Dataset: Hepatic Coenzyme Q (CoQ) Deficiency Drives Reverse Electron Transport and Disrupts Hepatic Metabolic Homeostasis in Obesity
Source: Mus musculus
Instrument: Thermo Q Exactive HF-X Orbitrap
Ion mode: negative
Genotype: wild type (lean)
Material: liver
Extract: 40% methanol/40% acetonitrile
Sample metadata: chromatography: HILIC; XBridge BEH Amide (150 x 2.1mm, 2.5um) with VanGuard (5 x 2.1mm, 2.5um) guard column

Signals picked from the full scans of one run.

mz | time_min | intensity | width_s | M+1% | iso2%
233.030 | 2.32 | 4.4e5 | 13 | 11 | -
236.005 | 2.32 | 3.0e5 | 16 | - | -
87.009 | 2.32 | 2.9e5 | 8 | - | -
147.030 | 2.32 | 2.8e5 | 12 | 5 | -
145.014 | 2.32 | 2.7e5 | 9 | 6 | -
158.082 | 2.32 | 2.6e5 | 12 | - | -
173.009 | 2.34 | 2.5e6 | 13 | 5 | 1
347.026 | 2.34 | 6.6e5 | 9 | 12 | -
245.845 | 2.34 | 4.0e5 | 31 | - | -
364.052 | 2.34 | 3.5e5 | 8 | 14 | -
365.036 | 2.34 | 2.4e5 | 9 | 15 | -
232.764 | 2.40 | 6.9e5 | 9 | - | -
234.761 | 2.40 | 4.2e5 | 9 | - | -
230.766 | 2.40 | 4.2e5 | 9 | - | -
290.945 | 2.40 | 3.6e5 | 13 | 5 | -
112.923 | 2.40 | 2.5e5 | 10 | - | -
226.013 | 2.49 | 2.0e6 | 18 | 6 | 30
116.973 | 2.49 | 3.0e5 | 14 | - | -
71.014 | 2.51 | 3.0e6 | 8 | 3 | -
134.047 | 2.51 | 4.2e5 | 11 | 5 | -
155.874 | 2.51 | 3.2e5 | 18 | - | -
302.066 | 2.57 | 4.4e5 | 7 | 10 | 31
326.111 | 2.57 | 2.3e5 | 7 | 14 | -
167.837 | 2.60 | 2.1e6 | 8 | - | -
243.062 | 2.62 | 7.1e5 | 7 | 10 | -
169.834 | 2.64 | 3.6e6 | 8 | - | -
171.832 | 2.64 | 1.4e6 | 8 | - | -
279.039 | 2.64 | 1.3e6 | 8 | 9 | 30
173.829 | 2.64 | 3.2e5 | 8 | - | -
195.811 | 2.64 | 2.2e5 | 10 | - | -
134.866 | 2.66 | 1.6e7 | 45 | - | -
132.868 | 2.66 | 1.5e7 | 45 | - | -
226.997 | 2.66 | 1.0e7 | 23 | 7 | 34
136.863 | 2.66 | 6.0e6 | 45 | - | -
142.999 | 2.66 | 5.7e6 | 24 | 5 | 1
208.986 | 2.66 | 3.4e6 | 21 | 6 | 31
134.895 | 2.66 | 2.5e6 | 16 | - | -
123.902 | 2.66 | 1.6e6 | 31 | 1 | 39
136.892 | 2.66 | 8.2e5 | 16 | - | -
138.860 | 2.66 | 7.4e5 | 43 | - | -
197.808 | 2.66 | 3.3e5 | 10 | - | -
96.970 | 2.66 | 3.1e5 | 11 | - | -
135.895 | 2.66 | 2.7e5 | 16 | 6 | 25
164.838 | 2.66 | 2.5e5 | 5 | - | -
127.897 | 2.66 | 2.3e5 | 31 | - | -
162.843 | 2.69 | 1.6e6 | 10 | - | -
164.840 | 2.69 | 1.3e6 | 10 | - | -
163.840 | 2.69 | 1.2e6 | 11 | - | -
165.837 | 2.69 | 1.1e6 | 11 | - | -
192.959 | 2.69 | 6.2e5 | 15 | 4 | 27
166.835 | 2.69 | 4.4e5 | 10 | - | -
166.837 | 2.69 | 3.0e5 | 8 | - | -
268.801 | 2.69 | 2.6e5 | 11 | - | -
168.914 | 2.69 | 2.6e5 | 15 | - | -
168.832 | 2.69 | 2.1e5 | 8 | - | -
144.870 | 2.71 | 2.1e6 | 7 | - | -
146.867 | 2.71 | 2.0e6 | 7 | - | -
130.889 | 2.71 | 1.2e6 | 7 | 9 | 33
128.892 | 2.71 | 1.1e6 | 7 | 12 | 2
148.864 | 2.71 | 6.4e5 | 7 | - | -
262.784 | 2.71 | 4.6e5 | 10 | - | -
204.825 | 2.71 | 3.5e5 | 7 | - | -
264.781 | 2.71 | 3.1e5 | 10 | - | -
260.787 | 2.71 | 3.0e5 | 10 | - | -
92.928 | 2.73 | 3.8e6 | 10 | - | -
94.925 | 2.73 | 2.5e6 | 10 | - | -
96.922 | 2.73 | 4.5e5 | 8 | - | -
208.935 | 2.73 | 2.6e5 | 7 | - | -
202.828 | 2.73 | 2.4e5 | 8 | - | -
144.067 | 2.73 | 2.3e5 | 7 | 9 | -
177.041 | 2.75 | 2.7e5 | 7 | - | -
213.017 | 2.75 | 2.3e5 | 7 | - | -
103.040 | 2.83 | 6.7e5 | 7 | 3 | -
223.799 | 2.85 | 8.4e5 | 43 | - | -
221.801 | 2.85 | 6.3e5 | 44 | - | -
139.985 | 2.85 | 6.1e5 | 7 | 8 | 8
225.796 | 2.85 | 3.6e5 | 44 | - | -
116.973 | 2.85 | 3.2e5 | 14 | - | -
155.874 | 2.85 | 3.2e5 | 22 | - | -
398.101 | 2.89 | 1.9e6 | 7 | 18 | 29
124.991 | 2.92 | 5.2e5 | 7 | - | -
111.009 | 2.92 | 2.2e5 | 15 | - | -
157.037 | 2.94 | 3.2e6 | 7 | 4 | -
97.004 | 2.94 | 3.2e5 | 7 | 3 | -
114.031 | 2.94 | 3.0e5 | 7 | - | -
230.766 | 2.96 | 4.6e5 | 8 | - | -
174.993 | 3.06 | 5.4e5 | 38 | - | -
245.845 | 3.08 | 5.4e5 | 30 | 3 | 99
112.923 | 3.08 | 3.5e5 | 30 | - | -
99.006 | 3.08 | 2.6e5 | 36 | - | -
230.766 | 3.10 | 1.0e6 | 35 | - | -
156.912 | 3.10 | 6.3e5 | 34 | 2 | 32
299.006 | 3.10 | 4.3e5 | 39 | 10 | -
94.981 | 3.28 | 8.9e5 | 36 | - | -
267.074 | 3.31 | 2.9e5 | 7 | 13 | -
223.020 | 3.31 | 2.7e5 | 38 | - | -
269.889 | 3.31 | 2.2e5 | 26 | - | -
271.888 | 3.31 | 2.2e5 | 25 | - | -
254.982 | 3.35 | 8.6e5 | 7 | 5 | 4
186.923 | 3.44 | 1.5e6 | 14 | 3 | 56
